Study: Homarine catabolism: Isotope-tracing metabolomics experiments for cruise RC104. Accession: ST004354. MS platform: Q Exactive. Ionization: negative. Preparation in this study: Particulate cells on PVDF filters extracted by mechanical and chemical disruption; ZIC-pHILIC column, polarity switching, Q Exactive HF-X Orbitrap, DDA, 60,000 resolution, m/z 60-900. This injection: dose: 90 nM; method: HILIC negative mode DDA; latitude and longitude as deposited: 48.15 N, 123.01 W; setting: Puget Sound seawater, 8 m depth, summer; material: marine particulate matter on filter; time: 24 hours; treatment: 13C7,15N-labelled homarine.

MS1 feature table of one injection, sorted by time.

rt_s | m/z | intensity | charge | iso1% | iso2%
1428 | 218.104 | 2.3e4 | - | - | -
1428 | 149.071 | 2.2e4 | - | - | -
1428 | 115.022 | 2.1e4 | - | - | -
1429 | 107.037 | 6.4e4 | - | - | -
1429 | 450.842 | 5.4e4 | - | - | -
1429 | 94.012 | 3.3e4 | - | - | -
1429 | 211.062 | 3.2e4 | - | - | -
1429 | 139.033 | 3.1e4 | - | - | -
1429 | 241.084 | 3.0e4 | - | - | -
1429 | 61.002 | 2.6e4 | - | - | -
1429 | 262.095 | 2.4e4 | - | - | -
1430 | 61.998 | 4.3e4 | - | - | -
1430 | 228.070 | 3.9e4 | - | - | -
1430 | 120.032 | 2.7e4 | - | - | -
1430 | 124.059 | 2.7e4 | - | - | -
1431 | 123.066 | 4.3e4 | - | - | -
1431 | 121.014 | 3.6e4 | - | - | -
1431 | 229.073 | 3.5e4 | - | - | -
1431 | 250.094 | 3.3e4 | - | - | -
1431 | 186.067 | 2.5e4 | - | - | -
1431 | 162.049 | 2.4e4 | - | - | -
1432 | 134.046 | 3.0e4 | - | - | -
1432 | 150.049 | 2.6e4 | - | - | -
1432 | 133.014 | 2.6e4 | - | - | -
1433 | 198.078 | 6.0e4 | - | - | -
1433 | 106.016 | 5.7e4 | - | - | -
1433 | 134.984 | 5.3e4 | - | - | -
1433 | 161.035 | 4.6e4 | - | - | -
1433 | 356.885 | 3.7e4 | - | - | -
1433 | 82.048 | 3.5e4 | - | - | -
1433 | 114.055 | 3.0e4 | - | - | -
1434 | 155.056 | 3.6e4 | - | - | -
1435 | 107.060 | 3.9e4 | - | - | -
1435 | 104.034 | 3.3e4 | - | - | -
1435 | 113.023 | 3.3e4 | - | - | -
1435 | 192.060 | 2.2e4 | - | - | -
1436 | 117.029 | 5.4e4 | - | - | -
1436 | 101.982 | 5.1e4 | - | - | -
1436 | 233.068 | 4.5e4 | - | - | -
1436 | 151.033 | 3.0e4 | - | - | -
1437 | 99.006 | 7.0e4 | - | - | -
1437 | 174.078 | 6.3e4 | - | - | -
1437 | 108.008 | 4.3e4 | - | - | -
1437 | 139.033 | 4.3e4 | - | - | -
1437 | 236.079 | 4.1e4 | - | - | -
1437 | 685.776 | 3.2e4 | - | - | -
1437 | 196.062 | 2.9e4 | - | - | -
1438 | 147.055 | 5.3e4 | - | - | -
1438 | 192.052 | 4.7e4 | - | - | -
1438 | 131.045 | 4.6e4 | - | - | -
1438 | 132.030 | 3.7e4 | - | - | -
1438 | 230.104 | 3.2e4 | - | - | -
1439 | 106.016 | 9.5e4 | - | - | -
1439 | 118.003 | 9.3e4 | - | - | -
1439 | 206.057 | 8.8e4 | - | - | -
1439 | 176.082 | 5.4e4 | - | - | -
1439 | 160.953 | 5.2e4 | - | - | -
1439 | 174.041 | 4.8e4 | - | - | -
1439 | 226.073 | 3.9e4 | - | - | -
1439 | 151.070 | 3.6e4 | - | - | -
1439 | 212.018 | 3.5e4 | - | - | -
1439 | 64.005 | 3.4e4 | - | - | -
1439 | 89.034 | 3.4e4 | - | - | -
1439 | 212.132 | 3.2e4 | - | - | -
1440 | 146.046 | 5.8e4 | - | - | -
1440 | 61.025 | 5.0e4 | - | - | -
1440 | 111.038 | 5.0e4 | - | - | -
1440 | 129.055 | 4.4e4 | - | - | -
1440 | 181.061 | 4.3e4 | - | - | -
1440 | 125.054 | 4.1e4 | - | - | -
1440 | 251.079 | 3.2e4 | - | - | -
1441 | 151.014 | 7.4e4 | - | - | -
1441 | 185.046 | 5.4e4 | - | - | -
1441 | 212.874 | 4.8e4 | - | - | -
1441 | 175.025 | 3.2e4 | - | - | -
1442 | 80.013 | 5.4e4 | - | - | -
1442 | 163.070 | 3.3e4 | - | - | -
1443 | 503.824 | 7.9e4 | - | - | -
1444 | 192.041 | 8.4e4 | - | - | -
1444 | 197.067 | 8.4e4 | - | - | -
1444 | 108.038 | 7.6e4 | - | - | -
1444 | 119.060 | 7.2e4 | - | - | -
1444 | 230.068 | 6.6e4 | - | - | -
1444 | 157.061 | 6.2e4 | - | - | -
1444 | 84.044 | 5.2e4 | - | - | -
1444 | 210.052 | 5.2e4 | - | - | -
1444 | 152.082 | 4.9e4 | - | - | -
1444 | 356.885 | 4.7e4 | - | - | -
1444 | 121.059 | 4.6e4 | - | - | -
1444 | 61.002 | 3.9e4 | - | - | -
1445 | 169.025 | 7.3e4 | - | - | -
1445 | 84.021 | 6.8e4 | - | - | -
1445 | 112.022 | 6.7e4 | - | - | -
1445 | 169.061 | 6.4e4 | - | - | -
1445 | 158.955 | 6.0e4 | - | - | -
1445 | 178.073 | 5.3e4 | - | - | -
1445 | 164.057 | 5.3e4 | - | - | -
1445 | 246.099 | 5.0e4 | - | - | -
1445 | 153.049 | 4.9e4 | - | - | -
1445 | 216.052 | 4.8e4 | - | - | -
1445 | 114.038 | 4.2e4 | - | - | -
1445 | 118.013 | 4.1e4 | - | - | -
1445 | 173.056 | 3.5e4 | - | - | -
1446 | 172.062 | 8.8e4 | - | - | -
1446 | 61.998 | 8.7e4 | - | - | -
1446 | 165.049 | 5.5e4 | - | - | -
1446 | 204.088 | 5.4e4 | - | - | -
1446 | 107.011 | 5.2e4 | - | - | -
1446 | 258.909 | 4.9e4 | - | - | -
1446 | 120.027 | 4.9e4 | - | - | -
1446 | 146.054 | 6.3e4 | - | - | -
1446 | 204.052 | 4.9e4 | - | - | -
1446 | 204.913 | 4.0e4 | - | - | -
1447 | 199.062 | 8.9e4 | - | - | -
1447 | 109.022 | 6.6e4 | - | - | -
1447 | 126.055 | 6.5e4 | - | - | -
1447 | 100.022 | 4.3e4 | - | - | -
1448 | 200.957 | 1.1e5 | - | - | -
1448 | 266.929 | 9.3e4 | - | - | -
1448 | 61.016 | 9.3e4 | - | - | -
1448 | 97.011 | 5.9e4 | - | - | -
1448 | 244.906 | 5.5e4 | - | - | -
1448 | 145.040 | 4.7e4 | - | - | -
1448 | 123.688 | 4.1e4 | - | - | -
1449 | 176.065 | 7.2e4 | - | - | -
1449 | 248.079 | 4.7e4 | - | - | -
1450 | 117.045 | 8.3e4 | - | - | -
1450 | 200.057 | 8.2e4 | - | - | -
1450 | 143.035 | 7.4e4 | - | - | -
1450 | 61.004 | 5.5e4 | - | - | -
1451 | 146.071 | 1.1e5 | - | - | -
1451 | 171.040 | 8.6e4 | - | - | -
1451 | 95.060 | 8.3e4 | - | - | -
1451 | 87.027 | 8.3e4 | - | - | -
1451 | 117.029 | 8.0e4 | - | - | -
1451 | 233.068 | 7.8e4 | - | - | -
1451 | 142.040 | 7.8e4 | - | - | -
1451 | 114.030 | 7.6e4 | - | - | -
1451 | 178.025 | 7.1e4 | - | - | -
1451 | 179.045 | 6.6e4 | - | - | -
1451 | 208.072 | 6.4e4 | - | - | -
1451 | 93.019 | 5.9e4 | - | - | -
1451 | 183.040 | 5.8e4 | - | - | -
1451 | 174.041 | 5.8e4 | - | - | -
1451 | 228.089 | 5.6e4 | - | - | -
1451 | 110.036 | 5.5e4 | - | - | -
1451 | 107.060 | 4.4e4 | - | - | -
1452 | 207.088 | 1.1e5 | - | - | -
1452 | 195.052 | 9.1e4 | - | - | -
1452 | 135.067 | 8.9e4 | - | - | -
1452 | 173.082 | 8.7e4 | - | - | -
1452 | 168.972 | 8.6e4 | - | - | -
1452 | 303.903 | 6.9e4 | - | - | -
1452 | 184.007 | 6.0e4 | - | - | -
1452 | 312.902 | 5.0e4 | - | - | -
1453 | 238.913 | 6.8e4 | - | - | -
1453 | 147.019 | 6.7e4 | - | - | -
1453 | 215.057 | 5.9e4 | - | - | -
1454 | 75.019 | 9.9e4 | - | - | -
1454 | 500.815 | 8.6e4 | - | - | -
1454 | 151.025 | 8.1e4 | - | - | -
1454 | 128.045 | 7.6e4 | - | - | -
1454 | 96.959 | 5.5e4 | - | - | -
1455 | 158.035 | 1.1e5 | - | - | -
1455 | 124.998 | 1.1e5 | - | - | -
1455 | 61.017 | 1.0e5 | - | - | -
1455 | 232.084 | 9.8e4 | - | - | -
1455 | 246.930 | 8.7e4 | - | - | -
1455 | 188.046 | 7.8e4 | - | - | -
1455 | 80.013 | 5.4e4 | - | - | -
1455 | 128.009 | 5.1e4 | - | - | -
1455 | 205.965 | 8.4e4 | - | - | -
1455 | 470.838 | 6.7e4 | - | - | -
1455 | 114.055 | 5.8e4 | - | - | -
1456 | 153.041 | 1.1e5 | - | - | -
1456 | 749.761 | 6.9e4 | - | - | -
1458 | 185.046 | 9.1e4 | - | - | -
1458 | 184.072 | 9.0e4 | - | - | -
1458 | 142.040 | 9.0e4 | - | - | -
1458 | 108.038 | 8.4e4 | - | - | -
1458 | 230.068 | 8.1e4 | - | - | -
1458 | 336.889 | 7.6e4 | - | - | -
1458 | 130.050 | 6.9e4 | - | - | -
1458 | 143.107 | 6.8e4 | - | - | -
1458 | 163.025 | 6.5e4 | - | - | -
1458 | 123.710 | 4.2e4 | - | - | -
1459 | 96.044 | 9.7e4 | - | - | -
1459 | 258.909 | 9.4e4 | - | - | -
1459 | 139.061 | 7.9e4 | - | - | -
1459 | 147.055 | 7.5e4 | - | - | -
1459 | 205.159 | 6.3e4 | - | - | -
1460 | 109.022 | 9.1e4 | - | - | -
1460 | 89.034 | 7.5e4 | - | - | -
1460 | 181.036 | 5.9e4 | - | - | -
1461 | 168.077 | 1.0e5 | - | - | -
1461 | 148.014 | 1.0e5 | - | - | -
1461 | 151.025 | 9.6e4 | - | - | -
1461 | 169.025 | 9.3e4 | - | - | -
1461 | 206.057 | 7.0e4 | - | - | -
1461 | 186.971 | 6.0e4 | - | - | -
1461 | 157.025 | 5.8e4 | - | - | -
1461 | 356.885 | 5.8e4 | - | - | -
1462 | 93.045 | 1.1e5 | - | - | -
1462 | 160.062 | 1.1e5 | - | - | -
1462 | 219.052 | 6.5e4 | - | - | -
1462 | 129.055 | 6.1e4 | - | - | -
1463 | 119.035 | 1.0e5 | - | - | -
1463 | 235.083 | 7.9e4 | - | - | -
1463 | 84.021 | 6.8e4 | - | - | -
1463 | 246.100 | 6.4e4 | - | - | -
1463 | 112.022 | 6.0e4 | - | - | -
1464 | 132.029 | 1.1e5 | - | - | -
1464 | 138.038 | 1.1e5 | - | - | -
1464 | 122.043 | 1.1e5 | - | - | -
1464 | 121.027 | 1.0e5 | - | - | -
1464 | 157.061 | 9.8e4 | - | - | -
1464 | 115.039 | 9.8e4 | - | - | -
1464 | 165.077 | 9.6e4 | - | - | -
1464 | 192.077 | 8.0e4 | - | - | -
1464 | 114.030 | 8.0e4 | - | - | -
1464 | 486.855 | 7.1e4 | - | - | -
1464 | 126.066 | 7.0e4 | - | - | -
1464 | 178.073 | 6.6e4 | - | - | -
1465 | 767.413 | 1.1e5 | - | - | -
1465 | 91.021 | 1.1e5 | - | - | -
1465 | 87.027 | 9.1e4 | - | - | -
1465 | 80.013 | 8.4e4 | - | - | -
1465 | 215.009 | 7.2e4 | - | - | -
1466 | 257.922 | 8.7e4 | - | - | -
1466 | 124.982 | 8.1e4 | - | - | -
1466 | 758.778 | 8.0e4 | - | - | -
1466 | 503.824 | 7.7e4 | - | - | -
1466 | 112.984 | 1.1e5 | - | - | -
1466 | 89.023 | 9.8e4 | - | - | -
1467 | 399.884 | 1.1e5 | - | - | -
1467 | 124.003 | 1.0e5 | - | - | -
1467 | 109.985 | 1.0e5 | - | - | -
1467 | 117.045 | 9.4e4 | - | - | -
1467 | 736.798 | 9.2e4 | - | - | -
1467 | 134.972 | 7.0e4 | - | - | -
1467 | 61.004 | 5.2e4 | - | - | -
1468 | 210.052 | 8.4e4 | - | - | -
1468 | 75.019 | 8.3e4 | - | - | -
1469 | 455.848 | 1.1e5 | - | - | -
1469 | 144.019 | 1.0e5 | - | - | -
1469 | 261.918 | 1.0e5 | - | - | -
1469 | 395.372 | 9.8e4 | - | - | -
1469 | 200.057 | 8.1e4 | - | - | -
1470 | 159.040 | 9.9e4 | - | - | -
1470 | 271.914 | 9.5e4 | - | - | -
1470 | 780.762 | 8.9e4 | - | - | -
1470 | 855.724 | 8.7e4 | - | - | -
1470 | 92.049 | 7.7e4 | - | - | -
1470 | 454.853 | 6.7e4 | - | - | -
1471 | 376.907 | 1.0e5 | - | - | -
1471 | 504.860 | 1.0e5 | - | - | -
1471 | 230.068 | 9.8e4 | - | - | -
1471 | 95.060 | 8.7e4 | - | - | -
1471 | 214.073 | 8.0e4 | - | - | -
1471 | 84.044 | 7.3e4 | - | - | -
1471 | 98.043 | 6.8e4 | - | - | -
1472 | 197.067 | 9.4e4 | - | - | -
1472 | 128.009 | 9.1e4 | - | - | -
1472 | 115.029 | 7.8e4 | - | - | -
1472 | 383.889 | 7.7e4 | - | - | -
1472 | 674.779 | 6.6e4 | - | - | -
1473 | 451.877 | 8.5e4 | - | - | -
1473 | 157.122 | 8.2e4 | - | - | -
1474 | 164.082 | 1.1e5 | - | - | -
1474 | 864.718 | 1.1e5 | - | - | -
1474 | 114.030 | 9.0e4 | - | - | -
1474 | 219.088 | 8.5e4 | - | - | -
1474 | 151.014 | 8.5e4 | - | - | -
1474 | 178.025 | 7.0e4 | - | - | -
1475 | 822.753 | 9.4e4 | - | - | -
1475 | 574.820 | 8.7e4 | - | - | -
1475 | 139.993 | 8.5e4 | - | - | -
1475 | 61.998 | 8.3e4 | - | - | -
1475 | 309.951 | 6.0e4 | - | - | -
1476 | 142.040 | 8.6e4 | - | - | -
1477 | 124.003 | 1.1e5 | - | - | -
1477 | 411.884 | 1.1e5 | - | - | -
1477 | 118.013 | 1.0e5 | - | - | -
1477 | 198.052 | 9.6e4 | - | - | -
1478 | 833.742 | 1.1e5 | - | - | -
1478 | 112.027 | 1.1e5 | - | - | -
1478 | 108.044 | 8.1e4 | - | - | -
1478 | 157.025 | 7.9e4 | - | - | -
1478 | 129.975 | 7.9e4 | - | - | -
1478 | 90.990 | 7.7e4 | - | - | -
1479 | 118.003 | 9.4e4 | - | - | -
1479 | 85.028 | 9.3e4 | - | - | -
1479 | 683.815 | 9.0e4 | - | - | -
1480 | 449.861 | 1.1e5 | - | - | -
1480 | 160.062 | 8.8e4 | - | - | -
1480 | 311.906 | 6.6e4 | - | - | -
1481 | 363.887 | 1.1e5 | - | - | -
1481 | 138.038 | 9.3e4 | - | - | -
1481 | 151.025 | 9.2e4 | - | - | -
1481 | 172.051 | 8.9e4 | - | - | -
1481 | 508.848 | 1.2e5 | - | - | -
1481 | 817.396 | 8.9e4 | - | - | -
1481 | 162.997 | 8.3e4 | - | - | -
1481 | 811.761 | 7.7e4 | - | - | -
1481 | 114.038 | 7.6e4 | - | - | -
1482 | 727.779 | 1.1e5 | - | - | -
1482 | 758.779 | 9.6e4 | - | - | -
1482 | 125.980 | 9.2e4 | - | - | -
1482 | 77.013 | 8.8e4 | - | - | -
1482 | 184.072 | 8.8e4 | - | - | -
1482 | 135.067 | 8.5e4 | - | - | -
1483 | 548.829 | 1.1e5 | - | - | -
1483 | 739.259 | 9.4e4 | - | - | -
1483 | 866.716 | 7.2e4 | - | - | -
1484 | 486.855 | 9.7e4 | - | - | -
1484 | 772.746 | 9.4e4 | - | - | -
1484 | 188.046 | 8.7e4 | - | - | -
1484 | 165.066 | 6.6e4 | - | - | -
1485 | 131.045 | 1.0e5 | - | - | -
1485 | 245.934 | 7.0e4 | - | - | -
1486 | 124.982 | 9.9e4 | - | - | -
1486 | 504.859 | 8.0e4 | - | - | -
1486 | 886.725 | 1.1e5 | - | - | -
1486 | 105.018 | 7.0e4 | - | - | -
1486 | 258.909 | 6.4e4 | - | - | -
1486 | 169.968 | 6.1e4 | - | - | -
1487 | 524.869 | 9.1e4 | - | - | -
1487 | 80.013 | 8.4e4 | - | - | -
1488 | 109.985 | 6.5e4 | - | - | -
1489 | 261.918 | 9.5e4 | - | - | -
1489 | 305.920 | 9.3e4 | - | - | -
1489 | 309.951 | 5.7e4 | - | - | -
1490 | 223.083 | 8.0e4 | - | - | -
1490 | 185.046 | 7.2e4 | - | - | -
1495 | 61.026 | 6.5e4 | - | - | -
